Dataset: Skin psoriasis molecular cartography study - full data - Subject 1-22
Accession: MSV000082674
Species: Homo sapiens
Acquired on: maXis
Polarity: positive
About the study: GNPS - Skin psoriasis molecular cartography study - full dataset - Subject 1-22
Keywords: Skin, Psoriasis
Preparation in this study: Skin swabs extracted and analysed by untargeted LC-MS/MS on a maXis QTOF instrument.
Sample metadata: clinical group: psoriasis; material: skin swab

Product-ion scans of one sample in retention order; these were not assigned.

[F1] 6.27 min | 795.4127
[<117.0899, 11>  <151.0646, 6>  <213.0305, 4>  <220.1322, 6>  <231.1215, 6>  <246.0683, 3>  <253.1038, 6>  <271.1785, 7>  <285.1125, 4>  <289.2239, 8>  <294.1705, 4>  <305.1647, 5>  <384.2364, 8>  <407.2208, 5>  <453.0288, 6>  <463.2356, 4>  <471.3207, 6>  <550.1081, 4>  <589.4159, 4>  <648.3567, 6>  <668.4086, 4>  <675.4632, 19>  <676.4679, 6>  <679.4527, 5>  <693.4671, 5>  <694.4795, 7>  <695.4752, 17>  <725.4251, 5>  <739.2672, 5>  <783.4096, 4>  <791.3989, 4>  <792.4938, 3>  <793.3619, 6>  <793.4554, 3>  <793.5008, 5>  <795.4138, 100>]

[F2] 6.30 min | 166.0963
[<143.9950, 11>  <166.0972, 100>]

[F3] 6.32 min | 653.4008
[<104.1085, 20>  <125.0318, 11>  <125.0958, 16>  <172.1796, 10>  <184.0735, 24>  <187.1070, 16>  <187.1530, 10>  <215.1372, 12>  <227.1957, 8>  <229.1385, 12>  <231.1268, 8>  <239.1411, 16>  <255.1309, 7>  <258.1028, 10>  <286.1537, 10>  <303.0400, 10>  <309.1030, 13>  <341.1733, 15>  <351.1373, 9>  <379.0191, 9>  <407.3459, 8>  <409.2841, 13>  <413.1981, 11>  <422.3051, 11>  <451.3146, 8>  <463.3135, 13>  <486.3620, 8>  <519.0522, 10>  <525.2543, 12>  <567.1760, 7>  <595.1418, 7>  <601.2977, 7>  <606.1848, 12>  <635.3943, 7>  <651.4751, 13>  <653.4102, 100>]

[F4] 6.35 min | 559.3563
[<95.0873, 17>  <97.0981, 21>  <111.0820, 22>  <127.1139, 15>  <159.1131, 16>  <171.1022, 37>  <173.1013, 18>  <187.1463, 25>  <189.1159, 37>  <197.1403, 16>  <201.1598, 35>  <227.1297, 100>  <281.2054, 48>  <283.1999, 19>  <315.2263, 16>  <317.9589, 15>  <341.2438, 17>  <347.2857, 21>  <369.9872, 17>  <371.2447, 36>  <389.2296, 16>  <391.2394, 22>  <397.2201, 74>  <398.2422, 40>  <415.2302, 69>  <441.2662, 17>  <443.3125, 16>  <453.3249, 19>  <484.3004, 15>  <498.3237, 19>  <499.3434, 54>  <500.3633, 16>  <501.3516, 21>  <541.3340, 66>  <542.3408, 28>  <557.1901, 16>]

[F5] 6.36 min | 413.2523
[<89.0579, 34>  <97.0625, 19>  <97.0968, 28>  <107.9685, 8>  <141.1704, 30>  <151.0961, 59>  <161.0846, 15>  <166.0686, 4>  <203.1335, 29>  <227.2254, 22>  <237.1048, 12>  <256.1242, 28>  <271.1624, 20>  <283.2695, 15>  <312.2842, 22>  <333.2970, 100>  <334.3014, 45>  <354.3226, 17>  <364.9914, 8>  <379.0676, 6>  <395.3233, 13>  <410.3681, 22>  <411.2563, 13>]

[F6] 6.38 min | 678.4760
[<155.1069, 27>  <177.1052, 17>  <213.1146, 16>  <214.1102, 18>  <247.2128, 19>  <252.1240, 14>  <273.1617, 10>  <278.7787, 10>  <279.1516, 22>  <286.2251, 10>  <290.1665, 15>  <291.2484, 17>  <293.2103, 19>  <295.2094, 11>  <297.1797, 9>  <314.2091, 17>  <315.1846, 14>  <341.2101, 14>  <347.1195, 17>  <385.1792, 22>  <401.3254, 15>  <451.1940, 18>  <453.3026, 17>  <477.3053, 17>  <491.2962, 14>  <506.9799, 14>  <516.3972, 12>  <575.2396, 14>  <604.3936, 17>  <615.3624, 16>  <633.2473, 19>  <643.4208, 12>  <661.4248, 9>  <661.4642, 12>  <675.3939, 15>  <678.4700, 100>]

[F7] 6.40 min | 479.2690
[<133.0940, 11>  <135.0495, 17>  <139.0706, 8>  <166.0805, 14>  <173.0828, 11>  <237.2340, 18>  <244.2229, 9>  <256.9566, 17>  <276.2007, 19>  <291.8022, 4>  <297.6750, 3>  <305.2166, 11>  <306.2088, 10>  <308.3056, 6>  <321.2047, 12>  <333.2319, 10>  <334.9548, 5>  <335.2874, 5>  <363.1791, 12>  <379.1672, 17>  <386.0219, 18>  <399.3202, 100>  <400.2940, 18>  <400.3275, 23>  <404.0416, 3>  <413.1822, 9>  <431.1740, 15>  <433.2086, 11>  <438.2395, 11>  <453.1707, 8>  <455.1236, 7>  <472.1722, 9>  <475.1175, 13>  <475.1852, 10>  <477.2699, 10>]

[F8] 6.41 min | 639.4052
[<107.0918, 64>  <169.0313, 51>  <175.0738, 36>  <177.1174, 53>  <181.0750, 38>  <183.0912, 38>  <184.0737, 100>  <186.0737, 59>  <189.0945, 46>  <197.0797, 59>  <200.1518, 42>  <229.1612, 32>  <295.2108, 32>  <299.2218, 49>  <301.2748, 47>  <324.3041, 47>  <326.1734, 43>  <341.1535, 43>  <348.2056, 32>  <413.2406, 34>  <415.2495, 49>  <430.3041, 35>  <435.3142, 45>  <437.2189, 34>  <474.2817, 45>  <490.2770, 37>  <545.9561, 61>  <553.3306, 52>  <555.1855, 42>  <579.3500, 50>  <605.4180, 31>  <620.4223, 53>  <621.4007, 29>  <636.3163, 37>  <637.3552, 63>  <637.3816, 54>]

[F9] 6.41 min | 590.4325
[<133.0755, 69>  <134.0898, 42>  <137.0960, 32>  <167.1108, 75>  <177.1040, 76>  <200.8761, 39>  <219.1411, 43>  <221.1172, 15>  <227.1304, 46>  <247.2138, 100>  <255.1553, 39>  <257.1247, 71>  <291.2302, 51>  <349.2318, 40>  <385.2365, 38>  <394.2239, 12>  <401.1499, 43>  <402.2361, 27>  <407.3369, 59>  <423.3144, 47>  <424.2959, 33>  <491.3008, 17>  <493.1430, 29>  <501.3335, 40>  <529.3419, 22>  <573.4012, 93>  <575.3944, 54>]

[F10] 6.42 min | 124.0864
[<90.9454, 17>  <124.0873, 100>]

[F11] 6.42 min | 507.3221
[<86.1040, 10>  <124.0773, 10>  <126.0211, 9>  <171.0880, 2>  <183.1693, 10>  <199.0585, 10>  <221.1550, 7>  <239.1143, 8>  <309.0435, 8>  <309.2736, 17>  <309.9261, 4>  <311.2802, 5>  <421.2033, 7>  <423.1304, 6>  <428.4185, 11>  <434.1808, 13>  <445.1283, 6>  <469.2547, 5>  <492.3510, 6>  <504.3455, 8>  <505.3219, 8>  <507.3248, 100>]

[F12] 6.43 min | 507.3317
[<111.0822, 13>  <111.1208, 22>  <141.0926, 11>  <176.1156, 8>  <177.1162, 11>  <235.2090, 7>  <249.1404, 3>  <286.9311, 3>  <309.2738, 27>  <312.7045, 5>  <323.1902, 6>  <325.2654, 9>  <327.2024, 12>  <391.0356, 11>  <395.1776, 15>  <434.1890, 8>  <449.2448, 4>  <484.1805, 9>  <504.4209, 8>  <505.3016, 17>  <505.3781, 10>  <507.3250, 100>]

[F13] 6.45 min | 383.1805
[<93.0718, 24>  <123.1311, 24>  <131.0819, 26>  <142.9504, 35>  <144.9345, 25>  <192.1062, 12>  <195.1689, 20>  <197.1312, 7>  <219.0332, 17>  <250.7487, 5>  <314.9256, 16>  <324.3324, 19>  <331.2191, 22>  <359.2219, 36>  <381.1780, 18>  <381.2817, 26>  <381.3287, 27>  <383.1811, 100>]

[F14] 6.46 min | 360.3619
[<91.0518, 21>  <119.0917, 36>  <215.0899, 5>  <240.2485, 4>  <241.2751, 16>  <245.1530, 8>  <268.3030, 9>  <277.2858, 8>  <281.2382, 15>  <281.2810, 3>  <281.7166, 3>  <283.7856, 8>  <316.2778, 10>  <319.2357, 11>  <327.2727, 11>  <331.1122, 14>  <341.2907, 7>  <360.3670, 100>]

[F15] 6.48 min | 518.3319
[<125.0598, 27>  <143.0947, 43>  <161.1166, 53>  <226.1311, 43>  <237.0908, 22>  <239.1515, 44>  <263.1235, 23>  <281.1083, 44>  <311.2499, 35>  <329.2167, 37>  <362.1408, 31>  <389.1787, 32>  <421.3335, 100>  <421.3684, 41>  <422.3509, 48>  <438.3794, 82>  <443.2378, 39>  <495.9342, 32>  <499.3955, 38>  <516.4065, 56>]

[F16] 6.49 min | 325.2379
[<113.0976, 17>  <181.0883, 21>  <186.2252, 32>  <189.0263, 14>  <248.2453, 12>  <265.2534, 22>  <267.1143, 16>  <268.1232, 14>  <286.2808, 19>  <325.2342, 100>]

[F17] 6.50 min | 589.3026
[<133.0872, 10>  <156.9921, 8>  <213.1077, 4>  <227.1112, 2>  <254.1206, 10>  <261.1461, 6>  <297.2241, 4>  <297.2397, 5>  <299.1097, 4>  <309.1308, 5>  <310.1439, 8>  <314.2263, 5>  <314.8999, 4>  <333.1842, 5>  <351.2142, 6>  <371.2488, 9>  <382.1829, 5>  <407.3413, 5>  <411.2995, 6>  <424.0117, 5>  <433.3019, 3>  <469.3348, 4>  <470.3491, 5>  <485.3333, 4>  <509.3900, 6>  <510.3503, 7>  <540.2589, 5>  <540.8292, 5>  <555.3610, 5>  <557.3864, 4>  <569.3895, 3>  <571.3817, 6>  <573.3850, 1>  <574.4016, 4>  <587.4132, 4>  <589.3005, 100>]

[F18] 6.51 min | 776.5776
[<89.0616, 4>  <117.0915, 6>  <133.0849, 10>  <156.0944, 4>  <177.1061, 4>  <190.1204, 6>  <243.1235, 7>  <263.0244, 5>  <281.1847, 4>  <297.9297, 5>  <301.1021, 5>  <301.2639, 7>  <308.1512, 4>  <349.2137, 6>  <374.7232, 5>  <376.2390, 6>  <382.1871, 6>  <393.2270, 5>  <399.1813, 7>  <439.0734, 5>  <442.2582, 4>  <454.2430, 4>  <468.1595, 4>  <545.2933, 5>  <586.3724, 4>  <658.3546, 5>  <694.0017, 12>  <715.5354, 5>  <735.9932, 5>  <736.0558, 4>  <757.4459, 4>  <757.5077, 5>  <759.5380, 9>  <760.5598, 8>  <774.4577, 9>  <776.5756, 100>]

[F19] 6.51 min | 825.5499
[<99.0791, 6>  <117.0861, 5>  <133.0837, 9>  <184.0722, 4>  <201.0899, 8>  <215.1651, 5>  <233.0792, 6>  <255.1270, 5>  <257.1060, 5>  <275.1883, 5>  <283.1521, 7>  <284.1208, 5>  <301.0575, 5>  <311.1862, 5>  <365.2357, 6>  <385.1753, 5>  <407.2892, 4>  <421.3188, 6>  <439.2797, 5>  <490.2806, 5>  <525.3691, 4>  <580.3873, 5>  <583.2908, 4>  <601.3322, 4>  <603.3947, 4>  <681.4579, 6>  <686.9990, 4>  <698.5611, 4>  <707.3844, 4>  <753.4402, 4>  <785.1051, 4>  <821.6006, 5>  <822.6093, 8>  <823.0360, 4>  <823.5036, 5>  <825.5580, 100>]

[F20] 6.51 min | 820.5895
[<133.0837, 8>  <165.0916, 9>  <169.1970, 13>  <177.0872, 9>  <177.1192, 10>  <185.0897, 16>  <187.1566, 4>  <227.2400, 10>  <247.1282, 6>  <251.1830, 14>  <257.2461, 24>  <265.0901, 12>  <269.8432, 6>  <277.1428, 7>  <311.3023, 11>  <334.9049, 11>  <337.1619, 12>  <379.1533, 10>  <422.2886, 12>  <459.3315, 7>  <469.2552, 8>  <512.7720, 5>  <518.1404, 6>  <553.3763, 8>  <565.4021, 11>  <599.0368, 12>  <608.4133, 8>  <627.3389, 6>  <673.4269, 7>  <746.3547, 4>  <800.5560, 7>  <803.5694, 14>  <804.5694, 4>  <817.3609, 10>  <817.5134, 5>  <820.5862, 100>]

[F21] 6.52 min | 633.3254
[<113.1318, 6>  <114.1380, 5>  <117.0928, 5>  <133.0858, 4>  <139.1100, 5>  <159.0927, 3>  <212.0590, 3>  <223.1476, 4>  <261.1917, 6>  <265.1125, 4>  <287.1420, 3>  <310.1922, 3>  <327.1945, 3>  <329.2212, 3>  <331.1773, 6>  <331.2342, 3>  <335.1918, 4>  <335.2445, 4>  <341.3226, 3>  <345.1766, 5>  <356.0653, 3>  <374.0937, 3>  <375.1586, 4>  <405.1629, 4>  <417.2222, 5>  <435.2875, 3>  <508.9625, 4>  <513.3713, 11>  <514.3716, 10>  <519.2709, 4>  <578.3131, 3>  <586.7134, 3>  <603.2914, 3>  <629.0622, 5>  <631.4172, 4>  <633.3239, 100>]

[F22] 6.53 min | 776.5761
[<89.0619, 11>  <131.0674, 13>  <134.0844, 8>  <177.0912, 9>  <177.1127, 35>  <221.0572, 10>  <228.1263, 10>  <231.1436, 14>  <257.1793, 9>  <257.2473, 10>  <283.0113, 10>  <284.1877, 7>  <295.1928, 8>  <296.1473, 7>  <309.1808, 6>  <367.2156, 8>  <437.3410, 9>  <484.3690, 8>  <485.2768, 8>  <501.9300, 7>  <512.3372, 8>  <551.2850, 10>  <587.4017, 8>  <593.3470, 11>  <686.4987, 7>  <687.4307, 7>  <693.9835, 22>  <694.2094, 11>  <743.4029, 9>  <748.0759, 8>  <757.3962, 9>  <759.5508, 8>  <760.5414, 7>  <760.5781, 8>  <774.6155, 8>  <776.5699, 100>]

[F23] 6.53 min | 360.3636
[<97.0942, 13>  <105.0704, 26>  <119.0835, 100>  <179.1033, 13>  <185.1169, 18>  <240.2650, 42>  <244.0770, 19>  <268.2979, 16>  <274.0719, 17>  <327.2696, 51>]

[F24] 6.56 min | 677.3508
[<127.1155, 4>  <164.9260, 4>  <195.1268, 3>  <199.0976, 3>  <207.1809, 5>  <213.9873, 4>  <221.0779, 4>  <223.1521, 6>  <230.1625, 4>  <233.1738, 6>  <235.1315, 3>  <240.1795, 4>  <247.1387, 5>  <276.2043, 4>  <292.1935, 4>  <316.2309, 6>  <323.1961, 3>  <365.2640, 3>  <387.2319, 5>  <397.1744, 7>  <397.2882, 3>  <430.3821, 2>  <437.3065, 3>  <445.3289, 3>  <451.2081, 3>  <457.0325, 2>  <489.3617, 4>  <502.2677, 3>  <513.3868, 5>  <514.3742, 6>  <557.4078, 20>  <558.4061, 6>  <597.4511, 6>  <597.4797, 7>  <675.3806, 3>  <677.3547, 100>]

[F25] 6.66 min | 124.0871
[<123.1174, 6>  <124.0354, 29>  <124.0878, 100>]

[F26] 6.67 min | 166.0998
[<124.0850, 11>  <126.0757, 13>  <143.9946, 9>  <162.0040, 14>  <166.1000, 100>]

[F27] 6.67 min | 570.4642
[<167.1069, 24>  <175.1319, 24>  <177.1082, 19>  <177.1376, 19>  <186.1165, 16>  <190.1363, 16>  <193.0510, 28>  <216.1308, 23>  <222.1487, 18>  <233.0801, 21>  <239.1491, 22>  <283.1201, 14>  <283.2629, 16>  <295.1127, 20>  <299.1805, 32>  <310.2796, 18>  <312.2621, 29>  <321.3452, 26>  <363.2659, 15>  <371.2297, 18>  <393.2682, 18>  <423.2756, 16>  <427.2204, 13>  <428.2165, 13>  <451.3215, 17>  <457.2146, 12>  <466.8759, 14>  <469.3408, 18>  <495.3966, 14>  <529.1385, 20>  <530.3453, 14>  <553.4327, 33>  <553.4691, 17>  <555.3295, 22>  <568.4321, 22>  <570.4637, 100>]

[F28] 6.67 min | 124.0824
[<83.0632, 100>]

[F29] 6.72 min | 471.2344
[<151.1041, 3>  <161.1317, 6>  <175.1108, 5>  <183.1363, 4>  <201.1651, 4>  <221.1881, 2>  <268.1907, 4>  <295.1111, 3>  <303.2392, 4>  <327.2987, 5>  <369.2908, 7>  <405.2733, 5>  <433.3266, 1>  <452.3113, 2>  <466.9220, 3>  <469.2473, 3>  <471.2383, 100>]

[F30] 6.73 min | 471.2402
[<191.1826, 10>  <195.1218, 18>  <217.1650, 8>  <247.2082, 2>  <257.0428, 7>  <275.0433, 7>  <288.1879, 7>  <303.2182, 8>  <313.2791, 6>  <315.1840, 7>  <317.1509, 8>  <320.2331, 6>  <369.2984, 8>  <412.2137, 8>  <415.2877, 7>  <419.3334, 11>  <423.1660, 8>  <452.3811, 6>  <468.2329, 5>  <469.2118, 11>  <469.3166, 11>  <471.2369, 100>]

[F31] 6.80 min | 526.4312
[<89.0648, 8>  <96.0919, 8>  <113.1307, 9>  <117.0907, 11>  <124.0318, 9>  <133.0842, 21>  <177.1147, 32>  <178.1010, 7>  <189.1140, 14>  <189.1340, 8>  <189.1614, 9>  <221.1322, 13>  <227.1800, 14>  <245.1288, 12>  <255.0551, 13>  <257.2570, 9>  <267.2763, 7>  <282.1806, 9>  <283.1923, 13>  <325.1852, 11>  <327.2030, 92>  <328.2189, 11>  <355.2390, 12>  <369.2683, 13>  <413.3282, 8>  <445.2635, 22>  <448.2764, 9>  <451.3445, 10>  <455.1640, 8>  <509.3630, 7>  <509.4037, 39>  <509.4382, 13>  <510.4186, 14>  <523.4178, 7>  <524.4044, 8>  <526.4378, 100>]

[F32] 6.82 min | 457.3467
[<103.0490, 6>  <104.0462, 9>  <124.0819, 8>  <125.0283, 11>  <132.0833, 7>  <155.1362, 13>  <157.0472, 6>  <217.1922, 8>  <255.0887, 7>  <270.2517, 7>  <299.1952, 8>  <309.2739, 6>  <319.1865, 7>  <345.1790, 8>  <399.1385, 6>  <437.3575, 6>  <440.3054, 6>  <455.2774, 10>  <455.3175, 11>  <457.3477, 100>]

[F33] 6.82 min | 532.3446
[<89.0635, 15>  <117.0950, 11>  <133.0900, 16>  <177.1124, 4>  <188.1830, 4>  <191.1747, 12>  <219.1370, 11>  <237.2214, 10>  <239.1513, 27>  <285.2791, 11>  <291.1263, 15>  <307.1554, 7>  <311.2085, 11>  <311.2944, 17>  <333.1606, 10>  <342.2986, 9>  <345.2473, 9>  <349.1940, 11>  <389.9254, 6>  <391.1812, 6>  <399.1074, 5>  <409.1971, 7>  <435.3691, 100>  <436.3763, 11>  <452.4014, 30>  <453.4080, 12>  <455.3527, 5>  <473.2941, 3>  <511.3675, 14>  <529.3576, 8>  <530.3527, 13>]

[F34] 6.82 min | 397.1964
[<161.1405, 27>  <195.1202, 13>  <207.1408, 29>  <235.0951, 19>  <284.1197, 24>  <295.1666, 26>  <299.1610, 21>  <315.0793, 19>  <395.3629, 13>  <397.2011, 100>]

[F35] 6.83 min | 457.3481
[<104.0474, 11>  <153.0942, 4>  <161.0728, 8>  <197.0730, 7>  <239.0988, 5>  <263.2340, 7>  <270.2503, 5>  <271.2232, 8>  <272.2028, 11>  <298.2533, 8>  <299.2636, 7>  <339.2197, 9>  <341.1496, 5>  <397.2047, 7>  <398.2067, 6>  <440.3078, 5>  <441.3274, 5>  <455.3271, 5>  <457.3497, 100>]

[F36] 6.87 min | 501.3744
[<91.0566, 15>  <171.1735, 16>  <175.0066, 5>  <185.0589, 7>  <186.1002, 14>  <192.0990, 4>  <196.1316, 6>  <209.1884, 6>  <229.1261, 6>  <241.1792, 5>  <278.1659, 9>  <293.2060, 6>  <311.2007, 10>  <317.2058, 8>  <369.1551, 10>  <435.1667, 7>  <483.3474, 5>  <483.3851, 5>  <499.2119, 10>  <499.2605, 7>  <499.8663, 5>  <501.3741, 100>]

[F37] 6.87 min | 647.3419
[<107.0822, 1>  <111.1190, 2>  <133.0842, 2>  <212.1161, 1>  <232.1228, 1>  <233.1676, 1>  <237.0969, 1>  <259.1711, 1>  <283.1802, 2>  <299.1296, 1>  <301.1431, 1>  <305.2501, 1>  <355.1842, 1>  <365.2554, 1>  <371.2115, 1>  <374.2326, 1>  <409.3496, 2>  <421.3374, 1>  <433.2953, 1>  <439.3549, 2>  <440.3604, 1>  <455.3775, 1>  <456.3574, 2>  <457.3501, 1>  <495.3946, 1>  <502.3644, 1>  <527.3923, 12>  <528.3945, 6>  <529.4070, 2>  <567.3828, 3>  <568.3804, 1>  <630.4341, 1>  <644.0067, 1>  <645.3728, 2>  <645.4302, 2>  <647.3422, 100>]

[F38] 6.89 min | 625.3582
[<177.1156, 3>  <187.0976, 2>  <204.9751, 5>  <229.0412, 2>  <229.9253, 4>  <246.9291, 3>  <249.9105, 2>  <266.9494, 2>  <268.9929, 3>  <269.9404, 3>  <274.9436, 3>  <287.9413, 3>  <288.9336, 3>  <291.9299, 3>  <309.9522, 3>  <331.9648, 3>  <335.0105, 2>  <351.9522, 3>  <393.9721, 2>  <394.9801, 4>  <401.3296, 2>  <435.9807, 2>  <454.3688, 3>  <475.9922, 3>  <477.9897, 3>  <540.0095, 5>  <545.4019, 100>  <545.4815, 2>  <546.4044, 32>  <547.3975, 5>  <558.0253, 4>  <560.0297, 3>  <622.0292, 54>  <623.0320, 36>  <623.3205, 2>  <623.4772, 3>]

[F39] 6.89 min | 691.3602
[<99.0780, 2>  <139.1073, 2>  <167.1171, 3>  <183.0985, 2>  <191.1430, 2>  <221.2000, 3>  <236.1061, 2>  <237.0682, 2>  <243.1216, 2>  <265.1021, 2>  <266.1153, 2>  <283.9920, 2>  <309.1307, 4>  <329.3284, 2>  <340.2925, 2>  <357.1913, 2>  <365.2614, 3>  <368.2495, 2>  <369.1891, 2>  <414.2556, 2>  <439.2336, 1>  <465.2985, 1>  <483.3591, 5>  <498.2834, 2>  <502.3052, 2>  <523.3569, 1>  <571.4183, 7>  <572.4227, 6>  <573.4433, 2>  <591.4180, 5>  <612.4648, 2>  <637.4501, 2>  <671.4437, 2>  <675.4439, 2>  <689.4463, 2>  <691.3683, 100>]

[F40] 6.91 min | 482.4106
[<133.0894, 16>  <134.0897, 11>  <157.0950, 13>  <177.1090, 11>  <200.1959, 9>  <213.1038, 11>  <216.1514, 10>  <227.0802, 12>  <231.1524, 10>  <238.1940, 6>  <255.1266, 17>  <259.0964, 4>  <276.9826, 12>  <277.2136, 11>  <283.1789, 19>  <295.1104, 13>  <315.2869, 25>  <326.3028, 9>  <333.3010, 11>  <343.2502, 10>  <348.9672, 12>  <377.1110, 8>  <377.3142, 12>  <404.2940, 8>  <421.1428, 9>  <421.1770, 6>  <432.6613, 3>  <442.3561, 11>  <465.3758, 100>  <466.3907, 17>  <467.3900, 16>  <468.4410, 12>  <469.9138, 12>  <482.4125, 82>]
